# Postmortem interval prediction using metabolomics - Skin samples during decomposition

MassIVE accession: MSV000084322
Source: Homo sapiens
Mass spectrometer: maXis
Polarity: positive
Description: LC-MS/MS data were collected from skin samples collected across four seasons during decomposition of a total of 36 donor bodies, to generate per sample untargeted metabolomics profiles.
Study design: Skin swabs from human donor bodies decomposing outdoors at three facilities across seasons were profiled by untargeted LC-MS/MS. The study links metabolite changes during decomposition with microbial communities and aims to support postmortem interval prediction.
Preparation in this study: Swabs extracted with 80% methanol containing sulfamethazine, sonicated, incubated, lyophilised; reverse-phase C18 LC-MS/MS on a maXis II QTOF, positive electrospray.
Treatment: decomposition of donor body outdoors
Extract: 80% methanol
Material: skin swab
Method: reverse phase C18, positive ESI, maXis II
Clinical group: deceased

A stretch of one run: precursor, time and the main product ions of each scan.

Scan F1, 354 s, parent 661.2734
Product m/z	Relative intensity
235.0365	41
291.0966	142
337.0540	52
337.1010	326
338.1055	58
339.1087	31
346.3343	91
347.1551	999
348.1505	101
348.3557	32

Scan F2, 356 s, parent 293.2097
Product m/z	Relative intensity
85.0411	38
121.1064	45
133.0874	27
141.1681	28
173.1225	25
181.1238	47
182.1158	44
193.0955	33
193.1592	29
195.1247	9
207.1808	53
209.1087	53
218.9992	20
226.9654	51
229.0563	44
235.1204	43
238.1110	49
250.0385	39
252.1672	56
276.2115	75
277.2149	55
279.2357	28
287.1676	49
291.0839	25
291.1825	41
293.2055	999

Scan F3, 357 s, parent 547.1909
Product m/z	Relative intensity
76.0771	202
131.0725	162
137.1315	156
163.0768	263
216.1310	180
234.0852	137
240.0876	165
248.1873	131
301.0973	150
337.0596	214
337.1018	999
337.2331	140
338.1043	168
339.9420	125
357.2335	131
366.1326	125
367.1609	195
377.1873	134
467.0117	128
485.3452	199
486.3633	150
489.3474	128
526.3243	134
528.3501	140
545.2667	140
545.3508	345
545.3810	339
545.4556	144

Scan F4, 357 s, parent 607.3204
Product m/z	Relative intensity
117.0970	218
133.0939	285
167.1394	238
219.1308	210
261.1092	472
262.0761	266
262.1102	789
263.0964	317
263.1813	274
265.1439	270
265.1790	202
267.1104	361
267.1565	844
269.0175	202
325.2452	290
338.1214	234
339.1229	317
339.2331	238
341.1822	262
365.1330	999
366.1409	876
367.1421	622
392.1874	238
402.7255	206
407.1980	238
426.3343	206
427.3482	222
605.4586	262

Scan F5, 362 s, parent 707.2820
Product m/z	Relative intensity
125.1312	45
163.1130	53
177.0071	51
177.1237	55
178.9917	50
184.0790	45
197.0911	44
233.0406	47
233.0713	47
265.1712	46
287.0778	44
337.1077	231
338.1939	54
339.1708	56
349.2410	59
351.1926	57
355.2425	49
365.0470	55
365.1336	999
366.1411	274
379.0927	60
379.9579	46
388.1919	67
395.0890	51
395.1067	54
421.1892	56
500.3434	45
579.9518	51

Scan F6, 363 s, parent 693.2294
Product m/z	Relative intensity
89.0588	31
133.0897	31
163.0818	84
164.0803	62
235.1410	34
277.2114	35
319.2152	30
335.1830	31
335.2148	43
337.1038	999
338.1090	278
339.1151	35
343.1374	30
365.1398	31
371.1646	36
379.1155	309
380.1182	107
381.1162	36
391.1104	35
445.2756	44
657.3561	31
691.4328	47
691.4666	84

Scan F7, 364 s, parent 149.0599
Product m/z	Relative intensity
105.0352	218
149.0593	999

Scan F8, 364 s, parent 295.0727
Product m/z	Relative intensity
96.0471	62
98.1050	74
105.0337	112
119.0840	64
121.0731	61
121.0954	92
127.1121	136
135.1187	78
147.1152	60
149.0552	89
153.0881	74
161.1270	84
165.0765	57
167.1385	75
179.1001	91
179.1418	398
183.1358	187
193.1384	64
199.1460	69
207.1506	70
249.2139	117
277.1318	113
277.1717	87
277.2140	999
278.2153	178
279.1971	57
279.2357	71
293.2130	164

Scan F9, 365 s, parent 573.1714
Product m/z	Relative intensity
105.0328	27
122.0691	25
131.0668	30
163.0786	40
165.0913	28
176.0942	40
177.0751	32
193.0563	29
199.0253	24
199.1011	34
221.1420	28
230.2406	26
233.0756	74
265.1674	26
275.2105	31
277.0246	29
307.1669	28
337.1073	48
341.1192	28
365.0471	56
365.1364	726
366.1305	104
380.9536	57
457.0761	26
556.3997	26
557.3920	27
571.3886	29
573.1638	999

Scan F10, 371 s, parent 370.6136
Product m/z	Relative intensity
105.0343	505
106.0416	154
129.0540	32
163.0741	999
164.0831	100
234.9986	33
277.0463	32
277.2052	36
293.0180	47
315.0629	37
336.3359	31
355.2015	37
368.1422	40

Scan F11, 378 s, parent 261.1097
Product m/z	Relative intensity
105.0691	28
107.0451	37
107.0723	103
113.1388	45
147.1098	39
159.1142	15
167.0047	37
213.0491	23
219.1231	49
243.2120	46
245.1743	19
257.0906	31
257.1436	36
258.0727	32
261.1094	999

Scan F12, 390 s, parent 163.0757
Product m/z	Relative intensity
105.0333	435
163.0759	999

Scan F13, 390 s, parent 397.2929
Product m/z	Relative intensity
86.1052	32
113.1344	33
121.0683	109
127.1461	55
133.0836	138
165.0930	112
166.0956	70
177.1083	93
185.0336	36
189.0499	32
209.1198	70
227.1312	43
247.2061	68
271.0471	48
271.1003	79
271.1523	999
272.1473	222
391.1524	30

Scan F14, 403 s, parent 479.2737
Product m/z	Relative intensity
137.0011	195
173.0023	38
191.0097	134
193.0610	84
200.9957	71
219.0051	999
220.0062	50
237.0147	137
249.1200	30
275.0657	118
293.0759	172
349.1383	335
350.1454	81
405.2032	284
406.2055	83
423.2133	206
424.2121	34
465.3747	82
477.3134	90
479.2749	833

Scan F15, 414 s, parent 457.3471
Product m/z	Relative intensity
85.0425	17
89.0640	20
149.0538	16
151.1495	16
167.1123	15
173.0973	33
189.1638	74
190.1655	17
207.1715	126
208.1787	18
215.0880	15
229.1289	23
229.1541	56
230.1580	34
231.1786	22
233.1482	37
247.1700	34
251.1791	16
271.1932	15
279.1272	16
395.3280	21
397.3578	15
421.3470	20
437.3277	56
438.3524	26
441.3595	17
455.3503	276
457.3491	999

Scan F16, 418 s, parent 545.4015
Product m/z	Relative intensity
105.0303	17
165.0894	13
170.0432	16
173.1297	23
183.1772	16
217.1950	13
227.1096	15
233.0817	16
234.0713	13
240.1600	18
245.1378	18
251.0331	13
261.1061	19
318.1848	15
319.0946	22
335.1496	14
337.1049	136
338.0996	36
355.2139	13
375.1708	49
487.2651	34
487.2964	37
487.3413	14
488.3103	16
542.4534	19
543.2028	24
543.4016	26
545.4034	999

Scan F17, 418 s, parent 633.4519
Product m/z	Relative intensity
123.1163	19
133.0743	19
161.1023	16
177.1096	17
187.1140	15
209.0765	16
233.1708	17
261.1017	47
262.1063	17
263.1224	16
271.2656	16
276.1622	15
277.2275	16
303.2045	23
320.2383	16
337.0871	47
338.1072	20
365.1364	24
385.1213	17
389.1530	24
410.1148	27
468.3848	21
545.2270	16
545.3530	19
630.2404	197
631.2411	113
631.4065	213
633.4536	999

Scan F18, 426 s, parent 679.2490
Product m/z	Relative intensity
337.1047	428
338.1111	97
365.0630	73
365.1347	999
366.1385	144
367.1244	31
677.4861	186

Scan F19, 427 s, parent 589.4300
Product m/z	Relative intensity
93.0741	20
103.0800	18
109.0442	17
132.0962	22
165.0926	26
178.1259	17
189.1170	19
217.1851	21
225.1315	25
254.0260	26
260.1056	26
261.1126	39
261.1538	19
272.2452	32
277.2255	26
279.1958	23
309.1729	21
325.2492	22
337.0756	26
337.1222	24
351.2207	18
365.1046	17
397.3472	18
442.3240	22
569.4792	18
581.1334	20
586.4822	56
589.4266	999

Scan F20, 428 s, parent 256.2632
Product m/z	Relative intensity
88.0826	521
97.0721	319
100.0988	213
101.0511	393
102.0978	149
111.0808	850
111.1168	436
116.1102	553
129.0889	563
135.1098	308
137.1290	786
153.1360	648
169.0886	627
173.1346	329
177.1575	510
181.1316	542
185.1401	574
186.1296	638
191.1759	393
199.1705	999
219.1736	457
219.2122	712
219.2310	574
233.0787	382
235.1222	786
237.1815	181
237.2289	606
238.2307	563

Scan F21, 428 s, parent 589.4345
Product m/z	Relative intensity
91.0647	509
201.1564	500
232.1294	490
233.0709	586
239.1201	836
244.9732	768
247.1942	605
250.1591	490
253.1750	557
261.1060	586
272.1752	490
277.2253	548
279.1349	490
295.2078	548
319.2148	528
330.9493	538
337.1178	740
365.1315	548
377.1895	509
393.3374	730
397.3139	490
411.3708	692
449.2054	500
471.2530	519
484.3001	586
512.4091	644
569.2864	595
587.3937	999

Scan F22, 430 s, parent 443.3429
Product m/z	Relative intensity
137.1049	92
149.0650	69
175.1635	89
179.0750	201
191.1774	156
194.1972	75
221.1123	73
229.1749	100
233.0741	125
233.0814	141
234.0861	72
239.1755	167
259.0394	88
260.1988	79
275.1587	122
315.1335	73
361.3185	88
365.3318	73
382.3522	99
388.3937	72
389.1683	182
399.0852	70
405.3286	77
424.2749	77
424.3352	161
425.2623	76
441.3239	201
443.3364	999

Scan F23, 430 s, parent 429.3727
Product m/z	Relative intensity
125.1053	134
133.0927	127
135.1103	169
163.1371	124
175.1109	164
179.1492	188
180.0883	127
186.1016	124
213.1644	131
225.0818	305
244.0809	199
244.1820	134
253.1408	143
257.2057	150
271.1825	157
277.2373	131
299.1357	134
313.2688	129
315.1151	152
331.1945	127
353.3185	174
355.2036	178
357.1785	204
383.2678	152
411.3219	136
411.3687	171
427.1658	188
427.3401	999

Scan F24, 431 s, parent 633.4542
Product m/z	Relative intensity
133.0825	28
135.1160	31
191.1777	39
215.1440	28
217.1457	33
233.0728	34
243.1192	44
254.2378	27
258.1328	36
289.2632	27
300.2804	28
305.2374	48
325.2009	62
334.1445	34
337.1068	56
411.2681	32
437.2295	54
441.2919	29
463.3886	43
517.3544	34
543.3650	48
615.5301	32
630.4742	28
630.5253	33
631.2930	37
631.3639	80
631.4240	92
633.4540	999

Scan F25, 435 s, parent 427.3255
Product m/z	Relative intensity
107.0862	43
114.0818	39
127.0681	47
155.1651	40
182.1221	57
186.1356	40
203.1812	45
205.1573	41
223.1542	39
235.1409	57
243.1700	52
261.1063	41
273.0197	51
273.2247	54
274.2393	55
299.1402	51
353.2461	45
356.1971	39
368.2702	41
381.3065	215
382.3142	93
389.0523	52
389.1819	48
393.3847	50
410.3452	40
411.3413	79
425.2509	54
427.3218	999

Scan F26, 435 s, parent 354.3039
Product m/z	Relative intensity
90.0534	999
97.1052	198
121.0892	213
131.0924	103
155.9989	205
163.1469	182
190.0683	232
195.2062	198
196.1141	205
202.8640	300
219.1881	190
226.2173	148
233.0509	144
250.0741	125
251.0262	163
253.2421	228
264.2521	243
313.2926	99
314.2592	133
316.3007	106
319.3219	167
331.2587	213
331.3098	372
332.3096	190
335.2186	194
335.3084	144
339.2220	182
354.3013	893

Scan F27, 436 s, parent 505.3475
Product m/z	Relative intensity
97.0205	29
97.0679	46
107.0877	30
137.1021	29
186.1300	31
203.0661	42
213.1362	32
217.1550	31
223.0940	45
225.0792	45
244.8710	34
261.1170	41
265.1448	29
279.2153	31
291.1643	29
337.0668	27
377.1778	44
395.3212	27
399.3216	30
461.8837	31
465.2291	29
472.4048	31
489.3299	56
491.3598	31
502.3638	77
503.3308	143
503.3722	95
505.3517	999

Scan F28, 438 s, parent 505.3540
Product m/z	Relative intensity
91.0537	729
102.0649	589
113.1385	430
133.0797	599
175.1097	480
177.1608	400
183.1344	539
185.0077	729
193.1315	400
194.0937	519
217.1469	529
223.0645	519
237.1433	559
268.1575	579
271.2556	400
297.1871	669
309.1438	669
325.2526	529
336.1695	440
337.1451	599
377.1981	470
386.2098	450
443.2533	470
457.3746	509
502.3267	869
502.3813	999
503.2269	420
503.3912	969

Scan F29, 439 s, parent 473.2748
Product m/z	Relative intensity
97.0310	110
113.0613	178
145.0273	119
145.0849	139
161.1097	142
175.0711	140
186.1522	121
187.0230	114
205.0316	158
207.2219	121
213.0020	108
214.1704	116
231.0171	135
241.0658	108
261.1133	174
269.0658	137
315.1115	128
315.1500	140
317.1613	443
325.1539	116
343.1302	121
373.2197	201
399.1782	135
413.3179	121
453.3374	110
456.3523	126
471.3289	999
471.3704	414

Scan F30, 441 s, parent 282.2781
Product m/z	Relative intensity
81.0738	478
97.1012	967
98.9778	597
109.1037	543
113.0539	478
119.0916	673
123.1059	652
129.0907	760
137.1451	999
139.1363	532
139.1515	663
141.0913	640
142.1190	478
149.1285	532
161.0914	608
166.1649	543
169.0980	434
171.1035	511
171.1315	467
175.1526	478
179.1805	706
183.1330	739
207.1731	782
211.1661	749
245.2275	467
247.1987	717
263.2174	673
265.2474	597

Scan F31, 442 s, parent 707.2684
Product m/z	Relative intensity
83.0554	42
163.1083	39
184.0320	50
184.0710	93
191.1384	42
195.0165	41
233.0808	31
245.1359	31
337.0897	130
338.0937	37
338.1129	41
351.2670	33
364.9676	54
365.0449	34
365.1352	999
366.1385	293
367.1458	32
390.2292	34
391.2578	44
479.3031	34
495.2474	56
544.4583	52
585.4380	35
664.1115	45
705.3657	179
705.4578	64
705.4823	85
705.5834	45

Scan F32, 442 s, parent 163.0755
Product m/z	Relative intensity
105.0199	148
105.0393	476
163.0788	999

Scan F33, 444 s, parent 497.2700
Product m/z	Relative intensity
107.0683	27
191.1517	25
227.1156	38
241.1941	28
259.2098	53
261.1114	36
265.1344	25
269.1432	40
269.2393	27
277.2194	149
278.2213	34
279.2184	36
295.1768	26
295.2178	139
296.2169	48
330.0710	28
385.1486	57
386.1230	36
438.3566	29
441.1467	30
441.2086	267
442.1667	36
442.2168	72
457.2239	28
495.2640	53
495.3371	37
495.3845	59
497.2702	999

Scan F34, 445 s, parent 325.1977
Product m/z	Relative intensity
95.0856	35
98.9831	40
125.0941	20
141.1265	12
153.1169	16
155.9928	17
167.1397	16
191.1165	25
192.0287	19
201.1950	22
203.1405	15
244.1775	21
247.0565	18
265.1630	14
265.2691	25
269.1446	19
281.0931	18
281.2897	18
283.2706	18
287.2619	5
289.2814	9
301.0904	12
306.2687	25
307.2863	17
325.1950	999

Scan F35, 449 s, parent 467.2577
Product m/z	Relative intensity
89.0575	55
113.0359	80
119.0700	56
136.0765	62
141.0943	74
163.0705	59
174.9473	60
181.1229	55
182.1542	80
193.1199	62
253.1340	69
253.1691	55
255.1989	69
265.1897	63
280.1451	60
294.1635	61
305.1010	59
365.1872	79
411.1873	89
423.3359	77
427.4136	56
447.2657	59
448.3274	83
449.2295	59
464.2189	67
465.3129	155
465.3485	62
467.2576	999

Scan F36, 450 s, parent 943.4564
Product m/z	Relative intensity
259.0345	57
315.0991	188
443.1845	30
499.2344	47
527.2399	33
545.2445	52
601.3085	999
602.3033	301
603.3076	90

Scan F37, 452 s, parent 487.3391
Product m/z	Relative intensity
133.0792	229
161.1109	183
179.0353	202
195.0875	229
195.1186	206
197.1141	252
201.1667	229
215.1521	220
217.1518	449
244.1920	179
247.2105	206
262.1248	261
265.1824	312
270.9339	252
313.1265	238
321.2807	220
384.3332	183
409.3177	220
428.2315	197
435.3739	316
442.3139	229
445.2945	224
449.1614	192
469.2938	458
484.3485	252
485.2967	628
485.3439	999
485.3849	389

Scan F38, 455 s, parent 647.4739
Product m/z	Relative intensity
139.1073	49
177.1312	49
179.0642	45
221.1416	42
223.9887	59
250.1151	141
250.1856	71
255.0776	54
261.1097	207
264.1164	41
274.1454	46
303.1944	48
315.1058	43
331.1827	55
337.1063	770
347.1807	46
349.1954	115
367.2675	42
385.1551	48
435.2226	60
599.4385	44
620.3997	46
644.4901	62
645.2985	112
645.3491	45
645.4093	46
645.4388	52
647.4683	999

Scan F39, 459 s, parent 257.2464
Product m/z	Relative intensity
85.1055	614
95.0863	562
98.1115	479
103.0812	479
113.1349	666
117.0927	396
149.1379	552
163.1430	822
173.1555	791
177.1713	520
213.1155	468
237.1950	999

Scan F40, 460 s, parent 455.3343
Product m/z	Relative intensity
95.0860	388
147.0746	211
153.1306	183
157.0810	180
173.1186	303
176.1521	214
177.0592	214
183.0969	287
189.1276	199
189.1671	205
201.1345	174
209.1077	174
225.1711	171
231.2095	287
237.1382	278
245.1065	196
269.0665	382
323.2746	303
367.2780	199
369.2406	168
373.2508	202
387.2833	196
397.3215	193
400.3182	205
419.3289	186
437.3418	999
438.3604	251
453.3434	504

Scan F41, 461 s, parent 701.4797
Product m/z	Relative intensity
111.0726	209
184.0537	503
184.0712	999
193.1649	206
195.1440	165
211.0469	219
215.1370	243
226.1893	185
228.1820	240
233.0703	263
244.2041	172
245.0356	223
247.0576	196
261.1062	395
265.0819	257
273.0917	175
325.1887	192
327.1358	287
362.1250	172
363.9884	229
413.2443	246
439.1222	267
469.2831	206
491.3043	179
494.3212	185
609.3519	192
625.2224	179
699.5269	236

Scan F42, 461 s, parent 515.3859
Product m/z	Relative intensity
129.0717	213
132.0730	262
133.0901	360
134.0977	209
177.1205	291
201.1541	201
210.2011	242
233.0793	229
234.0801	201
273.1985	315
279.1968	299
297.2275	291
298.1542	233
317.2025	205
320.6836	307
334.1703	201
340.2047	242
349.2349	242
367.1299	254
377.2088	299
442.2846	254
481.1790	282
485.3935	229
501.3648	233
507.3306	332
512.3006	221
513.2612	205
513.3413	999

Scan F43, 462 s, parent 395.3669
Product m/z	Relative intensity
108.0760	433
109.0982	483
111.1080	408
143.0571	408
147.1167	383
157.0953	600
159.0667	333
159.1092	425
161.1378	416
167.1787	358
188.9893	441
191.1884	441
201.1557	566
220.1374	333
253.1992	341
255.2057	483
257.1550	416
263.1489	500
269.2299	408
273.2619	491
302.2829	450
306.2216	400
328.2939	433
364.3184	350
377.3092	458
379.3505	383
393.3028	999
393.3525	475

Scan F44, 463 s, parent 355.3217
Product m/z	Relative intensity
95.0873	398
97.0919	153
97.1093	442
111.1069	240
186.1505	284
189.1029	278
207.1576	207
219.2184	480
233.7694	164
234.2482	136
249.2192	300
276.1287	311
293.2922	235
308.1524	240
310.3096	360
319.2872	437
331.2138	153
331.3121	338
332.2849	197
333.2890	300
335.2416	153
337.3094	999
337.8906	98
338.1367	180
349.2827	158
353.2451	218
353.3197	126

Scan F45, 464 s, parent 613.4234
Product m/z	Relative intensity
84.0607	82
109.1024	61
131.0760	58
159.0848	58
165.1345	64
169.1066	65
170.1293	60
171.1097	61
177.1164	101
193.1582	61
207.0770	70
219.1122	67
272.2030	82
279.0172	56
287.2195	64
297.2423	61
319.2021	72
323.1886	65
328.2273	77
352.2644	79
353.0602	61
409.1368	65
435.3568	60
593.3839	61
593.4269	94
597.4105	57
611.2545	60
613.4196	999

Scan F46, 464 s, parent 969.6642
Product m/z	Relative intensity
89.0608	79
101.0584	81
134.0824	91
163.0820	100
170.0602	93
171.1166	91
174.1380	74
211.0226	71
215.1223	91
252.2673	90
297.1471	131
309.2541	77
326.1780	83
353.2302	79
381.0702	79
407.1134	105
510.3622	77
514.2423	77
533.3952	95
545.3560	81
551.3661	122
554.4158	90
564.3023	74
609.1823	93
609.3440	91
643.5521	91
849.5947	76
969.6653	999

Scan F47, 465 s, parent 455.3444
Product m/z	Relative intensity
111.0810	491
133.1048	315
155.1219	321
173.1227	356
177.1089	339
191.1897	386
196.1814	345
203.1720	391
231.2130	310
236.9241	310
239.1730	356
251.1672	327
297.2482	502
313.2926	321
317.2140	391
325.2923	461
355.3054	321
412.1892	461
413.2509	479
413.3777	310
419.3746	310
420.1288	333
421.3215	345
435.3302	999
437.3515	374
439.3357	380
452.8158	310
453.3255	777

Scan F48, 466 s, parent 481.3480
Product m/z	Relative intensity
89.0625	20
105.0567	17
111.1053	20
123.0944	31
151.0684	18
187.0402	17
191.1100	23
191.1442	19
192.1265	34
194.9543	17
197.1239	16
261.2368	18
303.2195	17
306.1920	18
310.1017	18
329.2358	18
365.3329	23
417.3310	17
418.3878	18
421.2673	22
422.3478	16
423.2242	19
439.3121	22
462.3739	28
464.3442	21
479.3203	27
479.3712	16
481.3505	999

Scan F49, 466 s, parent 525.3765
Product m/z	Relative intensity
125.0952	69
161.1024	80
165.1363	120
195.0710	95
197.1289	103
203.1004	76
203.1780	68
210.1501	91
211.0832	69
218.1712	86
242.0757	149
251.0694	68
263.0506	98
267.1249	115
269.0483	75
309.0770	108
337.2778	64
341.1107	93
368.2852	88
381.1917	105
385.2310	107
387.1961	85
393.2032	75
421.3174	95
479.3878	112
523.2837	102
523.3577	430
525.3751	999

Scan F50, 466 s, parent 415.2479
Product m/z	Relative intensity
97.0356	183
125.1293	90
158.0934	113
161.1286	210
163.1486	139
175.1045	71
177.1639	76
209.0968	78
237.1373	103
237.1906	88
261.0797	76
265.2401	111
275.2547	76
283.1448	67
289.2129	69
293.2152	120
309.2733	999
310.2224	80
310.2919	193
339.1618	105
355.3265	147
395.2905	76
397.3367	99
399.3326	97
400.3532	111
412.3305	122
413.3082	183
413.3932	76

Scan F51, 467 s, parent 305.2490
Product m/z	Relative intensity
303.2430	80
305.2474	999
